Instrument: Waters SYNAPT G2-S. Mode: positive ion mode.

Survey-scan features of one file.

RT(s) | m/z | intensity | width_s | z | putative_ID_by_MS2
570 | 834.5982 | 1.7e4 | 30 | 1 |
570 | 670.4006 | 1.7e4 | 34 | - |
570 | 792.5460 | 1.7e4 | 38 | 1 |
570 | 778.5317 | 1.6e4 | 18 | 1 |
570 | 636.4200 | 1.6e4 | 23 | - |
570 | 687.4934 | 1.5e4 | 21 | - |
570 | 844.5244 | 1.3e4 | 18 | 1 |
570 | 815.6973 | 1.3e4 | 46 | 1 |
570 | 744.5503 | 1.3e4 | 46 | 1 |
570 | 738.4279 | 1.2e4 | 18 | - |
570 | 798.5372 | 1.2e4 | 18 | 1 |
570 | 688.5004 | 1.2e4 | 18 | - |
570 | 754.4225 | 1.1e4 | 30 | - |
570 | 695.4042 | 9.7e3 | 21 | - |
570 | 682.4057 | 9.1e3 | 38 | - |
570 | 812.5152 | 9.0e3 | 43 | 1 |
570 | 660.4162 | 8.8e3 | 26 | - |
570 | 341.2656 | 8.6e3 | 26 | - |
570 | 761.4471 | 8.6e3 | 18 | - |
570 | 732.4418 | 8.0e3 | 26 | 1 |
570 | 475.3035 | 7.5e3 | 18 | - |
570 | 497.3169 | 7.3e3 | 21 | - |
570 | 519.3284 | 6.8e3 | 18 | - |
570 | 621.4829 | 6.8e3 | 21 | - |
570 | 837.6785 | 6.5e3 | 18 | - |
570 | 812.6089 | 6.4e3 | 38 | 1 |
570 | 802.5329 | 6.0e3 | 34 | - |
570 | 770.4579 | 5.5e3 | 30 | - |
570 | 541.3432 | 5.3e3 | 18 | - |
570 | 813.6815 | 4.9e3 | 39 | - |
570 | 738.5046 | 4.5e3 | 18 | - |
570 | 716.5201 | 4.3e3 | 35 | - |
570 | 433.2904 | 4.2e3 | 30 | - |
570 | 794.5049 | 4.1e3 | 25 | - |
570 | 801.6811 | 4.0e3 | 39 | 1 |
570 | 787.6641 | 3.7e3 | 39 | 1 |
570 | 740.4393 | 3.6e3 | 43 | - |
570 | 599.4990 | 3.5e3 | 34 | - |
570 | 785.6476 | 3.2e3 | 64 | - |
570 | 175.1481 | 3.2e3 | 47 | - |
570 | 783.5055 | 3.1e3 | 39 | - |
570 | 826.5548 | 2.5e3 | 26 | - |
574 | 524.3695 | 5.3e6 | 18 | 1 | LPC 18:0, C26H54NO7P [M+H]+
574 | 546.3510 | 9.6e5 | 14 | 1 |
574 | 482.3225 | 3.7e5 | 12 | - |
574 | 562.3249 | 1.8e5 | 14 | 1 |
574 | 487.2779 | 7.9e4 | 14 | - |
574 | 341.3046 | 6.4e4 | 18 | - |
574 | 504.3049 | 4.0e4 | 18 | 1 |
574 | 104.1073 | 3.3e4 | 21 | - |
574 | 473.3436 | 2.6e4 | 39 | - |
574 | 465.3152 | 2.2e4 | 26 | - |
574 | 751.5146 | 1.8e4 | 18 | 1 |
574 | 795.5418 | 1.5e4 | 21 | - |
574 | 624.3823 | 1.1e4 | 23 | - |
574 | 707.4872 | 1.1e4 | 18 | - |
574 | 429.3169 | 1.0e4 | 18 | - |
574 | 767.4882 | 8.3e3 | 12 | 1 |
574 | 839.5673 | 8.2e3 | 14 | 1 |
574 | 746.5588 | 7.5e3 | 21 | 1 |
574 | 811.5160 | 7.3e3 | 21 | - |
574 | 790.5856 | 6.7e3 | 21 | - |
574 | 723.4609 | 6.2e3 | 18 | - |
574 | 702.5330 | 5.3e3 | 21 | - |
574 | 453.2914 | 4.3e3 | 21 | - |
574 | 808.5277 | 3.9e3 | 21 | - |
579 | 672.4189 | 8.1e4 | 16 | 1 |
579 | 487.3587 | 4.0e4 | 21 | 1 |
579 | 531.3843 | 3.6e4 | 16 | 1 |
579 | 575.4102 | 2.8e4 | 16 | 1 |
579 | 662.4365 | 2.0e4 | 25 | - |
579 | 619.4362 | 1.8e4 | 16 | 1 |
579 | 679.4321 | 1.6e4 | 12 | - |
579 | 663.4620 | 1.5e4 | 21 | - |
579 | 526.4287 | 1.1e4 | 16 | - |
579 | 570.4554 | 1.0e4 | 16 | - |
579 | 591.3842 | 8.6e3 | 21 | 1 |
579 | 664.4157 | 8.5e3 | 25 | - |
579 | 658.5070 | 7.1e3 | 16 | - |
579 | 614.4803 | 7.0e3 | 12 | - |
579 | 685.4240 | 6.7e3 | 39 | - |
579 | 510.4342 | 6.5e3 | 17 | - |
579 | 503.3320 | 6.3e3 | 30 | - |
579 | 482.4035 | 6.0e3 | 17 | - |
579 | 554.4611 | 5.8e3 | 12 | - |
579 | 421.3511 | 3.8e3 | 17 | - |
579 | 465.3761 | 3.8e3 | 16 | - |
583 | 608.3898 | 1.1e5 | 17 | - |
583 | 630.3717 | 6.3e4 | 17 | 1 |
583 | 443.3328 | 3.8e4 | 21 | 1 |
583 | 399.3065 | 3.2e4 | 17 | 1 |
583 | 355.2808 | 2.1e4 | 17 | 1 |
583 | 704.4461 | 2.1e4 | 21 | - |
583 | 726.4275 | 1.5e4 | 21 | - |
583 | 698.4326 | 7.1e3 | 26 | - |
583 | 676.4504 | 5.6e3 | 12 | - |
583 | 466.4083 | 5.1e3 | 17 | - |
583 | 848.5490 | 4.8e3 | 26 | - |
583 | 422.3821 | 4.8e3 | 17 | - |
583 | 802.4765 | 3.9e3 | 34 | - |
